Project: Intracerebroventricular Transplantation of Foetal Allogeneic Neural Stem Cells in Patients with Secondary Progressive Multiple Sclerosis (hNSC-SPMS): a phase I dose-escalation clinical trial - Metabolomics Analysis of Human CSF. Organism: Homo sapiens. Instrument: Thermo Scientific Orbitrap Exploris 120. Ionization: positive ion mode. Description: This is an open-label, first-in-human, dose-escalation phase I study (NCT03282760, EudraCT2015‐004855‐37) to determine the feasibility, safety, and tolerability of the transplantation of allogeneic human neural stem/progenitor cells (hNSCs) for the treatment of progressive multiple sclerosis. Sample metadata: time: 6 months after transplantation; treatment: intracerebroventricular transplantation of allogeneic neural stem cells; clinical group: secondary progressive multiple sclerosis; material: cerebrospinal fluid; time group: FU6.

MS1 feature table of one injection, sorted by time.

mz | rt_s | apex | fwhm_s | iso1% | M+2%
498.9014 | 173 | 5.9e5 | 10 | - | -
608.8766 | 173 | 3.5e5 | 3 | - | -
578.1054 | 173 | 2.7e5 | 2 | - | -
876.5696 | 173 | 2.7e5 | 4 | - | -
113.0710 | 173 | 2.5e5 | 1 | - | -
472.9020 | 173 | 2.2e5 | 4 | - | -
523.0969 | 173 | 2.1e5 | 1 | - | -
812.6166 | 173 | 2.0e5 | 2 | - | -
69.0446 | 173 | 1.9e5 | 2 | - | -
709.1488 | 173 | 6.6e5 | 1 | 55 | 34
540.1251 | 173 | 5.8e5 | 1 | - | -
850.5550 | 173 | 3.9e5 | 8 | - | -
464.1305 | 173 | 3.2e5 | 2 | - | -
451.3395 | 174 | 3.4e5 | 1 | - | -
711.1277 | 174 | 3.3e5 | 1 | - | -
411.0939 | 174 | 2.6e5 | 2 | 23 | -
465.1274 | 174 | 2.4e5 | 2 | - | -
917.1525 | 174 | 2.3e5 | 1 | - | -
98.5121 | 174 | 1.9e5 | 2 | - | -
713.1258 | 174 | 1.9e5 | 1 | - | -
919.1518 | 174 | 1.8e5 | 1 | - | -
853.2500 | 174 | 1.8e5 | 1 | - | -
704.1926 | 174 | 1.4e5 | 1 | - | -
102.1278 | 174 | 1.4e5 | 1 | - | -
140.0683 | 174 | 3.4e5 | 3 | - | -
727.1228 | 174 | 3.0e5 | 1 | - | -
80.0369 | 174 | 2.3e5 | 4 | - | -
807.5745 | 174 | 8.4e4 | 1 | - | -
218.9197 | 174 | 7.2e4 | 9 | - | -
838.8389 | 174 | 6.9e4 | 8 | - | -
67.0416 | 174 | 6.1e4 | 2 | - | -
105.0425 | 174 | 5.6e4 | 17 | - | -
835.6669 | 174 | 5.0e4 | 6 | - | -
223.9884 | 174 | 4.6e4 | 9 | - | -
188.0004 | 174 | 4.5e4 | 2 | - | -
683.5437 | 175 | 3.6e5 | 1 | 31 | -
421.2539 | 175 | 2.7e5 | 1 | 19 | -
239.2369 | 175 | 1.7e5 | 2 | 18 | -
358.2437 | 175 | 1.6e5 | 2 | 13 | -
234.1319 | 175 | 1.3e5 | 3 | 34 | -
817.5915 | 176 | 4.6e4 | 11 | - | -
727.1229 | 176 | 2.8e5 | 1 | 57 | 43
447.0996 | 176 | 1.3e5 | 2 | 41 | 27
429.0886 | 176 | 1.3e5 | 2 | 27 | -
651.1253 | 176 | 1.0e5 | 2 | 51 | 51
145.9855 | 176 | 6.3e5 | 1 | - | -
355.0699 | 176 | 4.7e5 | 2 | 21 | 16
669.1564 | 176 | 3.7e5 | 2 | 56 | 37
785.1466 | 176 | 3.2e5 | 1 | 70 | 51
103.9555 | 176 | 3.2e5 | 1 | - | -
635.1301 | 176 | 2.7e5 | 2 | 41 | 31
355.2820 | 176 | 2.3e5 | 2 | 13 | -
248.0589 | 176 | 1.3e5 | 3 | - | -
781.1886 | 176 | 1.1e5 | 2 | - | -
782.1888 | 176 | 9.1e4 | 2 | 70 | -
857.1852 | 176 | 7.3e4 | 4 | - | -
858.1858 | 176 | 7.2e4 | 2 | 66 | -
780.1915 | 176 | 6.2e4 | 1 | - | -
858.5985 | 176 | 5.4e4 | 4 | - | -
797.5896 | 176 | 5.2e4 | 4 | - | -
480.1573 | 176 | 2.7e5 | 11 | 43 | -
118.0864 | 176 | 2.2e5 | 23 | - | -
731.1309 | 176 | 1.7e5 | 1 | 55 | 45
732.2249 | 176 | 1.6e5 | 1 | 52 | 43
145.9792 | 176 | 1.6e5 | 7 | - | -
299.0617 | 176 | 1.5e5 | 2 | - | -
725.1229 | 176 | 1.4e5 | 2 | 51 | -
912.1976 | 176 | 1.2e5 | 3 | 90 | 55
859.2070 | 176 | 8.8e4 | 3 | - | -
281.0519 | 176 | 7.1e4 | 2 | - | -
322.0778 | 176 | 6.2e4 | 3 | - | -
630.1747 | 176 | 5.0e4 | 2 | - | -
776.2326 | 176 | 4.6e4 | 6 | - | -
854.2495 | 176 | 4.5e4 | 3 | - | -
777.2338 | 176 | 4.4e4 | 2 | - | -
582.2077 | 177 | 2.5e5 | 3 | 39 | 23
575.1058 | 177 | 1.7e5 | 4 | 40 | -
540.8897 | 177 | 1.7e5 | 7 | 15 | -
627.1196 | 177 | 9.3e4 | 2 | 60 | 27
581.1142 | 177 | 6.5e4 | 3 | 48 | -
291.1931 | 177 | 4.8e4 | 3 | - | -
83.0605 | 177 | 5.2e5 | 1 | - | -
707.1697 | 177 | 5.1e5 | 7 | - | -
113.0711 | 177 | 5.1e5 | 1 | - | -
124.0870 | 177 | 5.0e5 | 1 | - | -
487.1091 | 177 | 4.8e5 | 10 | - | -
702.2142 | 177 | 3.3e5 | 6 | - | -
87.0918 | 177 | 2.0e5 | 2 | - | -
102.1279 | 177 | 2.0e5 | 23 | - | -
101.0711 | 177 | 1.3e5 | 1 | - | -
170.0964 | 177 | 1.1e5 | 22 | - | -
213.1418 | 177 | 7.6e4 | 15 | - | -
147.9774 | 177 | 7.2e4 | 7 | - | -
217.1047 | 177 | 6.8e4 | 22 | - | -
489.1062 | 177 | 5.6e4 | 4 | - | -
676.8648 | 177 | 4.6e4 | 7 | - | -
105.9537 | 177 | 2.5e5 | 7 | - | -
135.0030 | 177 | 1.6e5 | 7 | - | -
69.0447 | 177 | 1.3e5 | 22 | - | -
88.1122 | 177 | 7.2e4 | 14 | - | -
100.1123 | 177 | 7.0e4 | 21 | - | -
112.0181 | 177 | 6.5e4 | 2 | - | -
110.5215 | 177 | 5.1e4 | 2 | - | -
295.9424 | 177 | 5.0e4 | 3 | - | -
420.8851 | 177 | 8.3e4 | 9 | - | -
482.1538 | 177 | 6.5e4 | 8 | - | -
633.4557 | 177 | 4.8e4 | 2 | - | -
103.9555 | 178 | 4.5e5 | 2 | - | -
799.1623 | 178 | 3.9e5 | 3 | 61 | 53
708.1701 | 178 | 3.0e5 | 7 | - | -
840.1581 | 178 | 1.8e5 | 2 | 74 | 54
794.2068 | 178 | 1.8e5 | 3 | 72 | 52
488.1094 | 178 | 1.3e5 | 9 | - | -
711.1275 | 178 | 7.7e4 | 1 | 63 | -
777.1550 | 178 | 6.4e4 | 4 | - | -
723.3606 | 178 | 5.0e4 | 5 | - | -
123.9645 | 178 | 4.7e5 | 19 | - | -
845.1132 | 178 | 1.5e5 | 2 | 76 | -
685.1875 | 178 | 1.0e5 | 5 | 65 | -
635.1486 | 178 | 9.8e4 | 7 | 38 | -
667.1771 | 178 | 7.8e4 | 6 | - | -
848.1110 | 178 | 5.7e4 | 2 | - | -
619.0986 | 178 | 4.6e5 | 2 | 44 | 31
294.9390 | 178 | 4.6e5 | 9 | - | -
703.2146 | 178 | 2.0e5 | 6 | - | -
775.1568 | 178 | 1.4e5 | 4 | - | -
589.4291 | 178 | 1.1e5 | 4 | 35 | -
597.1170 | 178 | 7.8e4 | 1 | - | -
789.6207 | 178 | 5.3e4 | 10 | - | -
829.5691 | 178 | 5.1e4 | 2 | - | -
247.1666 | 178 | 2.9e5 | 19 | 14 | -
614.1430 | 178 | 2.8e5 | 2 | 49 | 39
687.1667 | 178 | 1.8e5 | 2 | 52 | 44
608.8772 | 178 | 1.4e5 | 7 | - | -
584.4737 | 178 | 9.4e4 | 2 | 27 | -
141.1023 | 178 | 6.7e4 | 19 | - | -
363.9298 | 178 | 6.6e4 | 8 | - | -
75.0998 | 178 | 4.7e4 | 5 | - | -
261.1309 | 179 | 7.2e4 | 22 | - | -
431.0682 | 179 | 5.1e4 | 2 | - | -
113.0711 | 179 | 4.6e5 | 1 | - | -
124.0871 | 179 | 4.6e5 | 1 | - | -
83.0605 | 179 | 3.8e5 | 1 | - | -
87.0918 | 179 | 1.8e5 | 1 | - | -
404.2361 | 179 | 1.5e5 | 22 | 16 | -
101.0712 | 179 | 1.1e5 | 1 | - | -
329.1595 | 179 | 8.4e4 | 22 | - | -
776.1576 | 179 | 8.4e4 | 4 | - | -
429.0888 | 179 | 2.9e5 | 2 | 38 | 26
540.4475 | 179 | 1.5e5 | 3 | 33 | -
687.1861 | 179 | 4.4e4 | 4 | 39 | -
447.0996 | 180 | 2.3e5 | 2 | 28 | 22
725.1228 | 180 | 1.8e5 | 1 | 57 | 51
545.4028 | 180 | 1.7e5 | 4 | 32 | -
357.0491 | 180 | 5.4e4 | 1 | - | -
256.2635 | 180 | 1.0e5 | 1 | - | -
731.1307 | 180 | 1.0e5 | 2 | 55 | 52
792.2279 | 180 | 8.6e4 | 3 | - | -
793.2281 | 180 | 8.3e4 | 2 | 58 | 27
229.1410 | 180 | 5.8e4 | 7 | - | -
110.5218 | 180 | 5.2e4 | 4 | - | -
501.3765 | 180 | 3.6e5 | 4 | 29 | -
797.1832 | 180 | 2.1e5 | 3 | 65 | 40
496.4211 | 180 | 1.5e5 | 4 | 30 | -
573.1475 | 181 | 5.6e4 | 1 | - | -
457.3502 | 181 | 7.1e5 | 4 | 28 | 5
619.0985 | 181 | 2.9e5 | 2 | 53 | 32
452.3948 | 181 | 1.6e5 | 2 | 23 | -
472.9021 | 181 | 1.3e5 | 7 | - | -
771.5769 | 181 | 4.6e4 | 7 | - | -
103.9556 | 181 | 3.9e5 | 2 | - | -
408.3685 | 181 | 2.4e5 | 2 | 23 | -
184.9855 | 181 | 6.8e4 | 7 | - | -
820.5836 | 181 | 5.0e4 | 4 | - | -
455.3345 | 182 | 1.5e5 | 1 | 26 | -
391.3421 | 182 | 5.2e4 | 2 | - | -
841.1582 | 182 | 1.1e5 | 4 | 78 | -
695.0967 | 182 | 7.4e4 | 4 | - | -
369.2976 | 182 | 5.8e5 | 2 | 25 | -
364.3423 | 182 | 1.2e5 | 2 | - | -
150.1277 | 183 | 5.4e4 | 22 | - | -
325.2714 | 183 | 5.4e4 | 5 | - | -
657.1120 | 183 | 5.5e5 | 1 | 51 | 32
523.0977 | 183 | 5.1e5 | 1 | 32 | 23
613.1479 | 183 | 1.3e5 | 2 | - | -
475.0037 | 183 | 9.4e4 | 1 | - | -
861.0737 | 183 | 8.1e4 | 2 | 47 | 42
114.0735 | 183 | 5.0e5 | 2 | - | -
725.0994 | 183 | 3.0e5 | 2 | 52 | 34
579.1061 | 183 | 1.2e5 | 4 | 53 | 38
639.1014 | 183 | 1.1e5 | 2 | 56 | 31
563.0744 | 183 | 8.8e4 | 1 | 38 | -
618.1532 | 183 | 6.6e4 | 2 | - | -
567.0616 | 183 | 5.9e4 | 2 | - | -
546.1138 | 183 | 5.8e4 | 1 | - | -
375.0634 | 183 | 5.5e4 | 2 | - | -
568.1917 | 183 | 4.6e4 | 2 | 42 | -
711.1283 | 183 | 4.5e5 | 2 | 59 | 39
706.1726 | 183 | 2.0e5 | 2 | - | -
764.1599 | 183 | 1.8e5 | 2 | 72 | 47
845.1133 | 183 | 1.5e5 | 4 | 82 | 65
840.1581 | 183 | 1.5e5 | 4 | - | -
573.1473 | 183 | 8.2e4 | 2 | - | -
745.1545 | 184 | 3.2e5 | 3 | 60 | 45
727.1436 | 184 | 9.4e4 | 3 | 66 | 45
769.1152 | 184 | 8.5e4 | 2 | 69 | 42
729.1227 | 184 | 6.0e4 | 2 | 55 | 54
644.1902 | 184 | 7.4e5 | 1 | 54 | 34
799.1625 | 184 | 4.5e5 | 3 | 71 | 52
794.2070 | 184 | 2.6e5 | 2 | 67 | 43
103.9555 | 184 | 3.3e5 | 1 | - | -
778.2121 | 184 | 1.5e5 | 2 | 54 | 47
762.1809 | 184 | 7.8e4 | 4 | 75 | 42
835.1239 | 184 | 7.5e4 | 2 | 67 | 58
653.1247 | 184 | 5.2e4 | 3 | 68 | 37
783.1675 | 184 | 3.7e5 | 2 | 71 | 47
796.5810 | 184 | 8.8e4 | 12 | - | -
905.0810 | 184 | 5.4e4 | 1 | 64 | -
743.1751 | 185 | 5.7e4 | 4 | 64 | 58
614.1432 | 185 | 2.8e5 | 1 | 51 | 35
575.1057 | 185 | 6.2e4 | 9 | - | -
690.1416 | 185 | 4.5e4 | 3 | 68 | 41
619.0986 | 186 | 5.8e5 | 2 | 51 | 33
695.0967 | 186 | 1.5e5 | 2 | 46 | 39
608.8773 | 186 | 1.4e5 | 12 | - | -
110.5218 | 186 | 5.4e4 | 3 | - | -
785.0866 | 186 | 4.9e4 | 5 | - | -
387.1326 | 186 | 3.0e5 | 2 | 25 | 15
83.0605 | 186 | 1.8e5 | 1 | - | -
87.0918 | 186 | 1.6e5 | 1 | - | -
369.1220 | 186 | 1.0e5 | 2 | - | -
431.9173 | 186 | 8.9e4 | 11 | - | -
556.8603 | 186 | 5.1e4 | 11 | - | -
457.3503 | 186 | 1.3e5 | 1 | - | -
154.9902 | 186 | 1.0e5 | 22 | - | -
597.1167 | 187 | 9.9e4 | 2 | - | -
515.1025 | 187 | 1.9e5 | 2 | 33 | 21
503.1218 | 187 | 1.9e5 | 2 | - | -
413.3239 | 187 | 1.8e5 | 2 | - | -
498.1662 | 187 | 1.1e5 | 1 | - | -
237.0800 | 187 | 1.0e5 | 1 | - | -
522.2045 | 187 | 9.5e4 | 1 | - | -
567.1157 | 187 | 6.6e4 | 1 | - | -
376.3186 | 187 | 5.9e4 | 2 | - | -
449.1141 | 187 | 5.8e4 | 1 | - | -
408.3086 | 187 | 4.4e4 | 1 | - | -
845.1135 | 187 | 5.4e5 | 1 | 74 | 62
840.1581 | 187 | 4.3e5 | 2 | 66 | 49
103.9555 | 187 | 3.5e5 | 8 | - | -
429.0888 | 187 | 3.2e5 | 2 | 25 | 20
105.9537 | 187 | 1.9e5 | 12 | - | -
182.9851 | 187 | 1.3e5 | 15 | - | -
795.5751 | 187 | 1.2e5 | 11 | - | -
158.0964 | 187 | 1.1e5 | 22 | - | -
352.8976 | 187 | 8.0e4 | 11 | - | -
363.9298 | 187 | 6.7e4 | 11 | 33 | -
858.2074 | 187 | 5.1e4 | 10 | - | -
677.1764 | 187 | 4.9e4 | 1 | - | -
113.0711 | 187 | 6.6e5 | 1 | - | -
124.0871 | 187 | 6.0e5 | 1 | - | -
447.0998 | 187 | 4.0e5 | 1 | 29 | 22
83.0605 | 187 | 3.3e5 | 1 | - | -
87.0918 | 187 | 1.2e5 | 1 | - | -
469.0814 | 187 | 1.2e5 | 2 | 25 | -
770.8516 | 187 | 7.9e4 | 5 | - | -
627.1193 | 187 | 6.6e4 | 7 | - | -
100.0759 | 187 | 6.4e4 | 22 | - | -
125.0711 | 187 | 5.2e4 | 2 | - | -
636.1488 | 187 | 4.4e4 | 4 | - | -
171.1492 | 188 | 8.1e4 | 22 | - | -
174.1277 | 188 | 1.4e5 | 22 | - | -
777.2335 | 188 | 4.8e4 | 4 | - | -
369.2976 | 188 | 1.3e5 | 2 | - | -
552.1971 | 188 | 4.0e5 | 2 | 42 | 18
859.1652 | 188 | 1.9e5 | 2 | 77 | 51
776.2328 | 189 | 9.8e4 | 4 | - | -
854.2100 | 189 | 6.7e4 | 1 | - | -
704.1929 | 189 | 5.2e4 | 2 | - | -
709.1486 | 189 | 2.6e5 | 3 | 54 | 33
557.1526 | 189 | 1.6e5 | 2 | 42 | -
778.2317 | 189 | 5.1e4 | 3 | 50 | -
110.5218 | 189 | 4.7e4 | 3 | - | -
799.1624 | 189 | 1.9e5 | 2 | 62 | 52
216.9227 | 189 | 1.9e5 | 12 | - | -
794.2069 | 189 | 7.6e4 | 2 | - | -
781.1884 | 190 | 1.6e5 | 6 | 71 | 46
871.3985 | 190 | 4.4e4 | 9 | - | -
762.1811 | 190 | 4.4e4 | 3 | 48 | 41
521.2037 | 190 | 5.8e5 | 2 | 34 | 17
619.1343 | 190 | 6.5e4 | 2 | 41 | -
763.0842 | 190 | 5.3e4 | 2 | 58 | 51
597.1168 | 191 | 9.7e4 | 2 | 48 | 35
616.1399 | 191 | 9.5e4 | 2 | - | -
87.0918 | 191 | 1.5e5 | 1 | - | -
420.8851 | 191 | 8.4e4 | 11 | - | -
488.8727 | 191 | 6.0e4 | 11 | - | -
474.9401 | 191 | 4.8e4 | 6 | - | -
571.1681 | 191 | 2.8e5 | 1 | 47 | 22
540.8898 | 191 | 1.6e5 | 11 | - | -
634.8766 | 191 | 1.4e5 | 11 | - | -
915.1962 | 191 | 4.9e4 | 3 | 70 | -
912.1977 | 192 | 1.5e5 | 3 | 81 | -
917.1530 | 192 | 1.1e5 | 3 | 87 | 62
649.1456 | 192 | 4.7e4 | 1 | - | -
472.9022 | 192 | 1.4e5 | 11 | - | -
98.5122 | 192 | 2.5e5 | 15 | - | -
764.1599 | 192 | 6.9e4 | 2 | 58 | 48
124.0870 | 193 | 4.7e5 | 1 | - | -
83.0605 | 193 | 2.9e5 | 1 | - | -
89.5068 | 193 | 1.6e5 | 22 | - | -
101.0711 | 193 | 1.0e5 | 1 | - | -
808.0770 | 193 | 4.7e4 | 11 | - | -
294.9390 | 193 | 4.6e5 | 12 | - | -
566.8889 | 193 | 2.5e5 | 12 | 12 | -
702.8640 | 193 | 1.4e5 | 11 | 14 | -
783.1672 | 193 | 8.0e4 | 1 | 69 | -
838.8388 | 193 | 6.0e4 | 6 | - | -
498.9015 | 193 | 4.9e5 | 11 | - | -
663.1401 | 193 | 1.4e5 | 2 | 58 | 41
635.0728 | 193 | 1.3e5 | 1 | 48 | 31
597.1165 | 193 | 8.1e4 | 2 | 48 | 35
87.0918 | 194 | 2.2e5 | 1 | - | -
101.0711 | 194 | 1.2e5 | 2 | - | -
579.1063 | 194 | 6.8e4 | 5 | 52 | -
840.1580 | 194 | 6.6e4 | 1 | - | -
841.1577 | 194 | 5.8e4 | 2 | - | -
165.1135 | 194 | 5.5e4 | 5 | - | -
842.1562 | 194 | 5.3e4 | 2 | - | -
113.1075 | 194 | 5.2e4 | 2 | - | -
141.9587 | 194 | 4.7e4 | 14 | - | -
521.2035 | 194 | 1.4e5 | 1 | 39 | -
845.1134 | 194 | 1.2e5 | 1 | 67 | 63
715.1541 | 194 | 7.2e4 | 2 | 59 | 30
794.2072 | 194 | 6.5e4 | 2 | - | -
596.1556 | 194 | 6.2e4 | 1 | - | -
799.1628 | 194 | 1.6e5 | 2 | 72 | 52
859.1647 | 194 | 1.6e5 | 2 | 70 | 56
935.1630 | 194 | 5.1e4 | 2 | - | -
936.1639 | 194 | 4.9e4 | 2 | - | -
709.1482 | 194 | 4.8e4 | 3 | - | -
937.1627 | 194 | 4.8e4 | 2 | - | -
83.0605 | 195 | 4.1e5 | 2 | - | -
124.0870 | 195 | 3.6e5 | 1 | - | -
797.3796 | 195 | 1.3e5 | 2 | 67 | 38
111.0919 | 195 | 1.1e5 | 3 | - | -
163.0978 | 195 | 1.0e5 | 2 | - | -
248.1477 | 195 | 9.5e4 | 2 | - | -
153.1135 | 195 | 6.5e4 | 2 | - | -
95.0606 | 195 | 5.8e4 | 3 | - | -
98.0715 | 195 | 4.4e4 | 2 | - | -
82.0526 | 195 | 4.4e4 | 4 | - | -
99.0555 | 195 | 4.1e5 | 3 | - | -
113.0711 | 195 | 4.0e5 | 2 | - | -
267.2683 | 195 | 5.7e4 | 2 | - | -
107.0606 | 195 | 4.4e4 | 5 | - | -
657.1129 | 195 | 1.6e5 | 2 | 39 | 30
479.3710 | 195 | 7.9e4 | 2 | 30 | -
630.1747 | 196 | 7.4e5 | 1 | 42 | 29
635.1301 | 196 | 6.6e5 | 2 | 48 | 34
703.1174 | 196 | 2.8e5 | 2 | 48 | 32
725.0992 | 196 | 8.5e4 | 2 | 57 | 45
763.0841 | 196 | 2.8e5 | 2 | 53 | 39
123.0792 | 196 | 2.0e5 | 3 | - | -
639.1011 | 196 | 1.5e5 | 2 | 46 | 35
778.2121 | 196 | 7.5e4 | 2 | 75 | 52
717.0786 | 196 | 7.1e4 | 2 | 40 | 42
785.0659 | 196 | 6.6e4 | 2 | 63 | -
664.2861 | 196 | 4.5e5 | 3 | 49 | 23
783.1675 | 196 | 2.7e5 | 2 | 55 | 47
655.1043 | 196 | 1.0e5 | 1 | 47 | -
702.2142 | 196 | 6.9e5 | 3 | 57 | 45
114.0735 | 196 | 2.5e5 | 3 | - | -
667.1768 | 196 | 2.2e5 | 3 | 60 | 43
709.1679 | 196 | 1.8e5 | 4 | 45 | 18
87.0918 | 196 | 1.3e5 | 1 | - | -
913.1981 | 196 | 1.3e5 | 3 | 87 | 48
88.0758 | 196 | 6.6e4 | 22 | - | -
179.0927 | 196 | 6.6e4 | 2 | - | -
931.2043 | 196 | 5.9e4 | 4 | 74 | -
223.0635 | 197 | 5.4e5 | 1 | - | -
775.1569 | 197 | 2.3e5 | 2 | 51 | 40
729.1514 | 197 | 6.1e4 | 2 | 59 | 41
598.1349 | 197 | 4.4e4 | 3 | - | -
595.1376 | 197 | 3.0e5 | 4 | - | -
845.1133 | 197 | 1.4e5 | 1 | 59 | 54
840.1579 | 197 | 6.3e4 | 1 | - | -
617.1195 | 198 | 7.3e5 | 4 | 53 | -
472.9021 | 198 | 1.2e5 | 2 | - | -
620.1185 | 198 | 8.8e4 | 2 | - | -
658.1307 | 198 | 4.6e5 | 3 | 58 | -
250.0557 | 198 | 1.5e5 | 3 | - | -
308.0257 | 198 | 5.3e5 | 3 | - | -
149.0449 | 198 | 3.3e5 | 2 | - | -
375.0951 | 198 | 3.3e5 | 3 | - | -
167.0554 | 198 | 3.2e5 | 2 | - | -
190.0714 | 198 | 3.1e5 | 2 | - | -
705.1351 | 198 | 2.4e5 | 2 | - | -
449.1140 | 198 | 2.4e5 | 1 | - | -
359.0285 | 198 | 2.2e5 | 3 | - | -
596.1377 | 198 | 1.9e5 | 5 | - | -
